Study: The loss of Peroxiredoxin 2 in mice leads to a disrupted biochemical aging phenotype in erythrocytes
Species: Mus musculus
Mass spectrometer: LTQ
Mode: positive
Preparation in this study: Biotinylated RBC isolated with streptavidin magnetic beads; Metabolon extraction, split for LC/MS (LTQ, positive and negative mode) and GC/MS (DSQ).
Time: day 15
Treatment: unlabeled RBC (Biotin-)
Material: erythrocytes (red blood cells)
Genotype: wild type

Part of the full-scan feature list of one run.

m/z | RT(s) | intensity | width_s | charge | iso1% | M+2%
400.1 | 321 | 5.7e5 | 2 | 1 | 37 | 15
405.3 | 321 | 1.3e5 | 2 | 1 | 32 | -
756.5 | 321 | 8.1e4 | 2 | 1 | 40 | -
290.1 | 321 | 1.5e5 | 3 | 1 | 30 | -
396.1 | 322 | 8.0e5 | 3 | 1 | 25 | -
300.1 | 322 | 6.7e4 | 8 | - | - | -
382.2 | 322 | 8.4e4 | 5 | - | - | -
551.7 | 322 | 7.6e4 | 2 | - | - | -
304.0 | 323 | 2.9e5 | 2 | 1 | 19 | -
380.1 | 323 | 1.6e5 | 2 | - | - | -
288.0 | 323 | 1.1e5 | 2 | 1 | 33 | -
302.2 | 323 | 8.7e4 | 2 | - | - | -
520.2 | 323 | 3.5e5 | 2 | 1 | 31 | -
811.5 | 323 | 1.7e5 | 7 | - | - | -
814.6 | 323 | 1.3e5 | 9 | - | - | -
782.4 | 323 | 1.3e5 | 5 | 1 | 65 | -
214.3 | 324 | 2.1e5 | 2 | 1 | 22 | -
812.5 | 325 | 4.8e5 | 7 | 1 | 51 | -
352.1 | 325 | 6.7e4 | 2 | - | - | -
472.1 | 325 | 4.9e5 | 2 | 1 | 27 | 7
380.1 | 325 | 1.6e5 | 2 | - | - | -
477.4 | 325 | 1.2e5 | 2 | - | - | -
400.2 | 325 | 1.1e5 | 2 | - | - | -
444.1 | 325 | 9.4e4 | 2 | - | - | -
526.2 | 326 | 1.0e6 | 2 | 1 | 28 | -
548.3 | 326 | 1.8e5 | 2 | 1 | 36 | -
544.3 | 326 | 3.6e5 | 2 | 1 | 27 | -
470.2 | 326 | 2.2e5 | 2 | 1 | 33 | -
566.3 | 326 | 9.6e4 | 2 | - | - | -
438.3 | 326 | 7.7e4 | 2 | - | - | -
502.1 | 327 | 2.3e6 | 2 | 1 | 30 | 6
524.3 | 327 | 3.5e5 | 2 | 1 | 52 | -
456.1 | 327 | 7.9e4 | 2 | - | - | -
520.3 | 327 | 3.8e5 | 2 | - | - | -
478.0 | 327 | 1.6e5 | 3 | 1 | 21 | 19
542.3 | 327 | 9.6e4 | 2 | - | - | -
365.6 | 327 | 9.4e4 | 2 | - | - | -
810.3 | 327 | 8.9e4 | 2 | - | - | -
678.4 | 327 | 1.1e5 | 2 | 1 | 57 | -
653.9 | 327 | 7.4e4 | 2 | 1 | 38 | -
468.2 | 327 | 7.4e4 | 5 | - | - | -
426.1 | 328 | 4.1e5 | 2 | - | - | -
634.4 | 328 | 1.9e5 | 2 | 1 | 29 | -
431.3 | 328 | 1.0e5 | 4 | - | - | -
400.2 | 328 | 9.3e4 | 2 | - | - | -
411.3 | 328 | 8.7e4 | 11 | - | - | -
414.2 | 328 | 7.8e5 | 2 | 1 | 27 | 5
458.2 | 328 | 5.5e5 | 2 | 1 | 32 | -
528.1 | 328 | 3.3e5 | 1 | 1 | 29 | 28
419.3 | 328 | 2.9e5 | 4 | - | - | -
546.3 | 328 | 2.5e5 | 2 | 1 | 30 | -
463.4 | 328 | 2.2e5 | 2 | 1 | 28 | -
590.3 | 328 | 2.1e5 | 2 | 1 | 29 | 13
382.2 | 328 | 1.7e5 | 2 | - | - | -
507.4 | 328 | 1.5e5 | 2 | 1 | 36 | 24
318.1 | 328 | 1.1e5 | 3 | - | - | -
551.3 | 328 | 8.2e4 | 2 | 1 | 56 | -
370.2 | 328 | 1.7e5 | 2 | - | - | -
418.6 | 328 | 1.1e5 | 2 | - | - | -
365.2 | 328 | 7.9e4 | 2 | - | - | -
371.2 | 328 | 7.0e4 | 2 | - | - | -
307.0 | 329 | 1.4e6 | 2 | 1 | 19 | 4
365.9 | 329 | 3.3e5 | 2 | - | - | -
329.2 | 329 | 3.1e5 | 2 | - | - | -
636.2 | 329 | 1.3e5 | 4 | - | - | -
322.3 | 329 | 8.4e4 | 2 | - | - | -
470.1 | 329 | 4.0e5 | 2 | 1 | 33 | -
323.4 | 329 | 2.5e5 | 3 | - | - | -
828.5 | 330 | 2.3e5 | 2 | 1 | 24 | -
829.6 | 330 | 1.1e5 | 3 | - | - | -
830.6 | 330 | 9.9e4 | 2 | 1 | 49 | -
302.1 | 330 | 8.5e4 | 2 | - | - | -
450.2 | 330 | 7.7e4 | 2 | - | - | -
663.3 | 330 | 2.8e5 | 4 | 1 | 44 | -
722.2 | 330 | 1.5e5 | 4 | 1 | 51 | 22
427.3 | 330 | 1.5e5 | 6 | - | - | -
303.2 | 330 | 8.1e4 | 2 | - | - | -
496.3 | 331 | 6.8e5 | 2 | 1 | 26 | -
362.0 | 331 | 4.7e5 | 3 | 1 | 20 | 7
420.2 | 331 | 2.1e5 | 2 | 1 | 38 | -
518.3 | 331 | 2.0e5 | 2 | - | - | -
425.4 | 331 | 1.4e5 | 3 | - | - | -
472.2 | 331 | 8.0e4 | 3 | - | - | -
476.2 | 331 | 7.2e4 | 2 | - | - | -
428.1 | 331 | 7.7e5 | 2 | 1 | 28 | 6
680.0 | 331 | 2.7e5 | 5 | 1 | 57 | -
454.1 | 331 | 2.3e5 | 2 | 1 | 30 | -
433.4 | 331 | 1.5e5 | 3 | - | - | -
746.5 | 331 | 8.4e4 | 7 | - | - | -
345.1 | 332 | 1.2e5 | 3 | - | - | -
361.4 | 332 | 1.2e5 | 3 | - | - | -
522.3 | 332 | 2.2e5 | 2 | 1 | 30 | -
367.3 | 332 | 1.1e5 | 4 | - | - | -
530.2 | 333 | 1.2e6 | 2 | 1 | 26 | 6
837.6 | 333 | 8.3e5 | 2 | 1 | 53 | 22
544.3 | 333 | 6.9e5 | 2 | 1 | 23 | 14
834.5 | 333 | 4.7e5 | 2 | 1 | 46 | -
768.5 | 333 | 4.3e5 | 2 | 1 | 42 | 15
480.2 | 333 | 3.3e5 | 2 | 1 | 40 | 13
552.3 | 333 | 2.1e5 | 2 | - | - | -
332.1 | 333 | 1.5e5 | 2 | 1 | 33 | -
685.5 | 333 | 1.1e5 | 2 | 1 | 39 | 16
648.4 | 333 | 9.0e4 | 2 | 1 | 64 | -
594.3 | 333 | 8.2e4 | 2 | - | - | -
518.3 | 333 | 1.4e6 | 2 | 1 | 27 | 5
815.5 | 333 | 3.8e5 | 7 | 1 | 60 | 16
728.4 | 333 | 3.8e5 | 2 | 1 | 36 | 16
828.4 | 333 | 2.9e5 | 2 | 1 | 46 | 17
469.4 | 333 | 1.7e5 | 2 | 1 | 44 | 16
413.3 | 333 | 6.7e4 | 3 | - | - | -
810.4 | 333 | 6.7e4 | 3 | 1 | 75 | -
496.4 | 333 | 8.2e5 | 2 | 1 | 25 | 8
464.2 | 333 | 3.4e5 | 4 | 1 | 34 | 16
243.3 | 333 | 9.1e4 | 2 | - | - | -
411.7 | 333 | 6.6e4 | 3 | - | - | -
356.2 | 334 | 1.5e5 | 3 | 1 | 34 | -
340.2 | 334 | 1.3e5 | 1 | - | - | -
380.2 | 334 | 8.8e4 | 1 | - | - | -
292.2 | 334 | 8.3e4 | 2 | 1 | 28 | 19
441.5 | 334 | 2.3e5 | 3 | - | - | -
454.1 | 334 | 1.2e5 | 3 | - | - | -
484.1 | 334 | 9.1e4 | 3 | 1 | 38 | -
336.2 | 334 | 8.0e4 | 2 | - | - | -
442.2 | 334 | 2.6e6 | 2 | 1 | 25 | 5
447.4 | 334 | 3.4e5 | 2 | 1 | 30 | -
522.4 | 335 | 1.6e5 | 2 | 1 | 35 | -
270.3 | 335 | 8.7e4 | 2 | - | - | -
706.5 | 335 | 2.4e5 | 4 | 1 | 45 | -
346.2 | 335 | 8.4e4 | 4 | - | - | -
703.4 | 336 | 5.4e5 | 3 | 1 | 46 | 15
806.4 | 336 | 3.5e5 | 4 | 1 | 51 | 27
650.5 | 336 | 8.0e4 | 3 | 1 | 39 | -
725.5 | 336 | 1.6e5 | 5 | 1 | 49 | 19
764.3 | 336 | 1.5e5 | 3 | 1 | 55 | -
404.1 | 337 | 1.1e5 | 3 | 1 | 28 | -
456.2 | 338 | 1.8e7 | 2 | 1 | 25 | 5
461.3 | 338 | 2.5e6 | 2 | 1 | 28 | 6
497.9 | 338 | 6.0e5 | 2 | 1 | 30 | 5
439.2 | 338 | 4.9e5 | 2 | 1 | 30 | -
899.5 | 338 | 2.0e5 | 2 | 1 | 46 | -
896.8 | 338 | 1.8e5 | 2 | - | - | -
723.3 | 338 | 9.1e4 | 2 | 1 | 41 | -
892.6 | 338 | 8.9e4 | 2 | - | - | -
891.5 | 338 | 7.0e4 | 2 | - | - | -
896.2 | 338 | 1.5e5 | 2 | - | - | -
438.5 | 338 | 7.3e4 | 3 | - | - | -
497.3 | 339 | 9.1e4 | 2 | - | - | -
394.5 | 339 | 1.3e5 | 4 | - | - | -
752.5 | 339 | 9.0e4 | 4 | - | - | -
330.1 | 340 | 1.6e5 | 2 | 1 | 27 | -
830.5 | 340 | 7.7e4 | 4 | - | - | -
419.1 | 340 | 2.0e5 | 14 | 1 | 36 | 16
854.5 | 340 | 1.9e5 | 4 | 1 | 66 | 29
832.4 | 340 | 1.6e5 | 3 | 1 | 65 | -
828.4 | 340 | 7.2e4 | 3 | 1 | 71 | -
818.5 | 341 | 6.7e5 | 4 | 1 | 52 | 17
441.4 | 341 | 9.7e4 | 6 | - | - | -
822.5 | 341 | 8.0e4 | 5 | 1 | 67 | -
754.5 | 341 | 1.4e6 | 3 | 1 | 41 | 12
732.4 | 341 | 4.2e5 | 3 | 1 | 45 | 12
815.5 | 341 | 2.4e5 | 4 | 1 | 71 | -
795.7 | 341 | 8.2e4 | 3 | - | - | -
837.6 | 342 | 5.1e5 | 4 | 1 | 59 | -
796.5 | 342 | 2.0e5 | 5 | 1 | 59 | 25
834.6 | 342 | 1.3e5 | 4 | 1 | 62 | -
794.5 | 342 | 8.0e4 | 6 | - | - | -
790.3 | 342 | 1.1e6 | 3 | 1 | 43 | 18
812.4 | 342 | 2.6e5 | 3 | 1 | 45 | 23
751.5 | 342 | 1.0e5 | 3 | - | - | -
676.4 | 342 | 9.7e4 | 2 | 1 | 46 | -
475.4 | 342 | 4.8e5 | 2 | 1 | 31 | -
470.1 | 343 | 1.7e6 | 2 | 1 | 28 | 5
781.7 | 343 | 1.5e5 | 5 | - | - | -
458.3 | 343 | 7.3e4 | 3 | - | - | -
804.5 | 344 | 1.3e6 | 3 | 1 | 47 | 13
546.3 | 344 | 2.1e5 | 2 | - | - | -
524.4 | 344 | 1.6e5 | 2 | 1 | 28 | -
548.2 | 344 | 4.0e5 | 2 | 1 | 39 | 9
547.5 | 344 | 1.6e5 | 2 | - | - | -
563.3 | 344 | 1.4e5 | 2 | 1 | 44 | 12
384.2 | 344 | 8.8e4 | 3 | - | - | -
563.4 | 344 | 1.8e5 | 4 | 1 | 34 | 9
810.4 | 344 | 8.8e4 | 6 | - | - | -
839.5 | 345 | 1.0e5 | 4 | 1 | 83 | -
782.5 | 346 | 1.6e6 | 4 | 1 | 47 | 14
840.2 | 346 | 1.1e5 | 4 | 1 | 37 | -
440.1 | 346 | 2.5e5 | 2 | - | - | -
370.1 | 347 | 2.1e5 | 2 | - | - | -
439.4 | 347 | 7.0e4 | 4 | - | - | -
740.3 | 348 | 3.3e5 | 4 | 1 | 44 | 13
484.1 | 348 | 2.2e6 | 2 | 1 | 28 | 6
489.4 | 348 | 3.0e5 | 2 | 1 | 30 | 9
526.0 | 348 | 9.8e4 | 2 | 1 | 27 | -
101.2 | 348 | 8.2e4 | 44 | - | - | -
130.2 | 349 | 7.4e4 | 10 | - | - | -
102.2 | 350 | 2.2e5 | 10 | 1 | 10 | -
370.0 | 350 | 4.1e5 | 2 | 1 | 23 | 6
838.5 | 350 | 9.0e4 | 5 | - | - | -
808.5 | 351 | 3.3e5 | 4 | 1 | 80 | -
830.4 | 351 | 2.4e5 | 2 | 1 | 53 | 20
